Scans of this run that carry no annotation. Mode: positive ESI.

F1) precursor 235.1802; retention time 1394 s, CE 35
strong (>30%): 86.051
medium (5-30%): 87.054

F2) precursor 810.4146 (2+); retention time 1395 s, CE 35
strong (>30%): 679.807 680.493 736.344 737.055 1164.505
medium (5-30%): 308.199 666.067 722.482 723.168 727.568 788.057 793.312 794.002 994.387 1065.422 1066.445 1165.484 1221.518 1222.471
weak (<5%): 666.942 1166.561

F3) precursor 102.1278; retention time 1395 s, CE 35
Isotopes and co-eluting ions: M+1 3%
strong (>30%): 74.108
medium (5-30%): 85.078
weak (<5%): 56.051

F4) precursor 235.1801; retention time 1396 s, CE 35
strong (>30%): 86.057
weak (<5%): 87.181

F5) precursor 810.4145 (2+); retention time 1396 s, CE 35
strong (>30%): 680.001 736.290 737.063 1164.455
medium (5-30%): 308.195 665.846 666.574 680.975 722.467 723.114 727.688 728.367 788.047 789.092 793.168 793.919 994.340 1065.441 1066.464 1165.498 1166.552 1221.480 1222.487
weak (<5%): 995.382 1223.488

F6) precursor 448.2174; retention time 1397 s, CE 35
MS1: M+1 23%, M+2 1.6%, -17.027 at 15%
strong (>30%): 269.122 430.264
medium (5-30%): 175.860 195.190 233.002 251.187 300.784 319.263 367.226 402.982 412.297 412.972
weak (<5%): 286.302 388.469 420.280

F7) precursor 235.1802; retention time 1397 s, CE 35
strong (>30%): 86.073
medium (5-30%): 87.130

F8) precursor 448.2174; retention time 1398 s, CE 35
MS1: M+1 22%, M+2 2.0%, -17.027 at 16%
strong (>30%): 250.915 268.305 268.932 430.265
medium (5-30%): 233.071 412.860
weak (<5%): 205.082

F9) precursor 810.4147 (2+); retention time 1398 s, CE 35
strong (>30%): 679.995 736.260 1164.446
medium (5-30%): 666.044 722.333 722.966 727.630 736.940 787.964 793.167 801.606 994.372 1065.437 1165.488 1221.555

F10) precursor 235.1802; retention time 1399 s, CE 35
strong (>30%): 86.044
weak (<5%): 87.083

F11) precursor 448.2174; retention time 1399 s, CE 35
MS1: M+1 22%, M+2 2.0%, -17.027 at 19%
strong (>30%): 250.969 268.859 430.253
medium (5-30%): 233.082 268.054 412.928
weak (<5%): 205.018 250.279

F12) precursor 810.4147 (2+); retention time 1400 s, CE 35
strong (>30%): 679.935 736.507
medium (5-30%): 665.871 722.615 787.816 788.431 793.207 801.676 1065.449 1164.495 1165.610 1221.485
weak (<5%): 727.958 994.479 1222.558

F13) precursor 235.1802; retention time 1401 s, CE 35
strong (>30%): 85.999
medium (5-30%): 87.121

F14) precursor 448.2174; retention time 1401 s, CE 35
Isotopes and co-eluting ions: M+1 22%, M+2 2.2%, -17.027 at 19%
strong (>30%): 251.152 268.923 430.307
medium (5-30%): 233.052 268.221 413.066
weak (<5%): 205.168

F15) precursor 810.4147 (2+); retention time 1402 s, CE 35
strong (>30%): 679.769 736.477
medium (5-30%): 666.102 680.407 722.480 727.695 788.032 994.360 1065.469 1164.502 1165.582 1221.524
weak (<5%): 793.519

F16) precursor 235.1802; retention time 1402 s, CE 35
strong (>30%): 86.031
medium (5-30%): 87.131

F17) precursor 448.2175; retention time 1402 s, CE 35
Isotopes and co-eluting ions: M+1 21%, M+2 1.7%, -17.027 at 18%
strong (>30%): 251.014 268.882 430.428
medium (5-30%): 233.098 268.112 412.883
weak (<5%): 205.182

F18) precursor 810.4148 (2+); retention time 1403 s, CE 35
strong (>30%): 680.029 736.312 736.923 1164.544
medium (5-30%): 666.008 679.408 722.412 727.550 787.820 788.498 793.412 801.652 994.392 1065.446 1165.566 1221.556
weak (<5%): 1222.515

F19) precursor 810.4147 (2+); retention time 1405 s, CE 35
strong (>30%): 680.017 736.337 737.066 1164.459
medium (5-30%): 308.282 666.033 680.972 722.722 728.215 787.763 788.508 792.963 793.776 994.351 1065.464 1066.476 1165.500 1166.555 1221.525 1222.594
weak (<5%): 456.232 666.981 995.523

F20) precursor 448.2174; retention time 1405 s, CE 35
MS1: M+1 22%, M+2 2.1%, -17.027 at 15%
strong (>30%): 194.993 241.112 367.321 430.148 430.923
medium (5-30%): 163.203 171.019 205.133 223.186 228.212 232.876 236.255 253.248 272.995 291.315 301.179 319.132 327.216 336.119 349.046 381.022 394.883 412.118 412.976 429.528 432.311 434.109
weak (<5%): 143.118 384.814 385.993

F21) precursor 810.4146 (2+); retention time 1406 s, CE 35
strong (>30%): 680.034 736.303 737.075 1164.520
medium (5-30%): 665.886 666.508 680.976 722.630 727.659 728.321 788.120 788.996 793.176 994.414 1065.540 1066.438 1165.560 1221.615 1222.620
weak (<5%): 308.258 1166.607

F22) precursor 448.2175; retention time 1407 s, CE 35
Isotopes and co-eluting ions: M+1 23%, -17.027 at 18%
strong (>30%): 195.223 241.008 269.083 301.350 349.161 366.910 385.132 412.713 430.353
medium (5-30%): 130.083 177.160 211.012 212.957 215.270 217.160 233.062 236.115 285.116 286.330 291.251 300.311 305.352 318.877 324.261 325.127 388.132 391.359 394.343 402.083 402.939 417.077 432.253 434.107 439.876
weak (<5%): 172.910 431.321

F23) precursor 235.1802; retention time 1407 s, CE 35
strong (>30%): 86.024
weak (<5%): 87.062

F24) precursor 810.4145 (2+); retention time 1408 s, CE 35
strong (>30%): 679.838 680.575 736.303 737.107 1164.557
medium (5-30%): 666.027 666.912 722.355 723.044 727.720 788.057 789.088 793.179 994.363 1065.421 1066.525 1165.601 1166.613 1221.535 1222.541
weak (<5%): 308.133 682.020

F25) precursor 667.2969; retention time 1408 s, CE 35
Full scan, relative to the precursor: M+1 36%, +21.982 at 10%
strong (>30%): 510.191 635.216
medium (5-30%): 452.275 478.282 496.150 617.136

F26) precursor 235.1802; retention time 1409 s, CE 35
strong (>30%): 86.057
medium (5-30%): 87.052

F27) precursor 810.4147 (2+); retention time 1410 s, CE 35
strong (>30%): 679.791 680.516 736.369 737.036
medium (5-30%): 665.891 666.709 722.725 727.612 787.874 788.596 793.178 994.375 1065.525 1066.409 1164.563 1165.564 1166.520 1221.507 1222.511
weak (<5%): 308.206

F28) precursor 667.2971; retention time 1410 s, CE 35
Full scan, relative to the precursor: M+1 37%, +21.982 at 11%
strong (>30%): 510.164 635.210
medium (5-30%): 452.282 478.167 617.159
weak (<5%): 496.187

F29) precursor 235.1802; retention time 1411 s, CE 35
strong (>30%): 86.051
medium (5-30%): 87.150

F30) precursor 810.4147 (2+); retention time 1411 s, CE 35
strong (>30%): 679.803 680.555 736.567
medium (5-30%): 665.878 666.666 722.606 727.839 737.484 788.060 793.187 1065.441 1164.541 1165.471 1221.497 1222.494
weak (<5%): 794.003 994.507

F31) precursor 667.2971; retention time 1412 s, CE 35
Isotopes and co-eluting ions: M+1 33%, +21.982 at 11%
strong (>30%): 510.168 635.212
medium (5-30%): 452.302 478.283 496.046 617.106

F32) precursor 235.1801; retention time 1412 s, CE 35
strong (>30%): 86.069
weak (<5%): 87.158

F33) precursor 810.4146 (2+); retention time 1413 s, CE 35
strong (>30%): 679.828 680.543 736.310 737.009 1164.481
medium (5-30%): 665.903 666.572 722.415 723.105 727.692 728.410 787.777 788.565 792.768 793.384 994.397 1065.407 1066.478 1165.557 1166.539 1221.544 1222.569
weak (<5%): 308.225 456.185 794.074

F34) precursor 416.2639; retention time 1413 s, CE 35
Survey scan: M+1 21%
strong (>30%): 191.109 208.983 370.909
medium (5-30%): 133.088 370.261

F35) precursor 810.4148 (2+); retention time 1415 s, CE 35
strong (>30%): 679.761 680.544 736.385 737.034 1164.507
medium (5-30%): 665.847 666.614 722.650 728.144 788.074 789.044 793.167 794.063 994.421 1065.405 1066.496 1165.549 1166.667 1221.547 1222.532
weak (<5%): 308.180

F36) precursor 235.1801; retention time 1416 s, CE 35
strong (>30%): 86.057
medium (5-30%): 87.055

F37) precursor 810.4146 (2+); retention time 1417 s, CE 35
strong (>30%): 679.785 680.533 736.364 737.049
medium (5-30%): 665.777 666.553 722.645 728.178 788.085 788.932 793.181 994.402 1065.474 1066.476 1164.527 1165.527 1221.583 1222.588
weak (<5%): 308.247 794.130 1166.573

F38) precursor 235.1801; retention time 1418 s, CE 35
strong (>30%): 86.055
medium (5-30%): 87.085

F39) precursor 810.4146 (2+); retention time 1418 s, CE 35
strong (>30%): 679.820 680.606 736.398 737.111 1164.436
medium (5-30%): 666.107 722.641 728.062 788.035 788.929 793.709 994.381 1065.506 1066.543 1165.548 1166.513 1221.579 1222.549
weak (<5%): 792.865

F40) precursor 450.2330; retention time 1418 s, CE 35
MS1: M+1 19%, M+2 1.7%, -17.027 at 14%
strong (>30%): 253.170 270.894 364.829 387.191 406.714 414.900 432.154
medium (5-30%): 168.993 177.100 189.212 212.218 265.040 275.072 293.282 341.998 345.114 349.712 404.302 405.262 414.114 416.209 423.246 431.022 433.012

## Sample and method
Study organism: Cucurbita maxima
Instrument: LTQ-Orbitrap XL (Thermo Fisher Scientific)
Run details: tissue: fruit; organism: Cucurbita maxima; isolate: KDRI2022_SE67_CM0001; treatment: raw
Dataset: LC-MS analysis of boiled squash
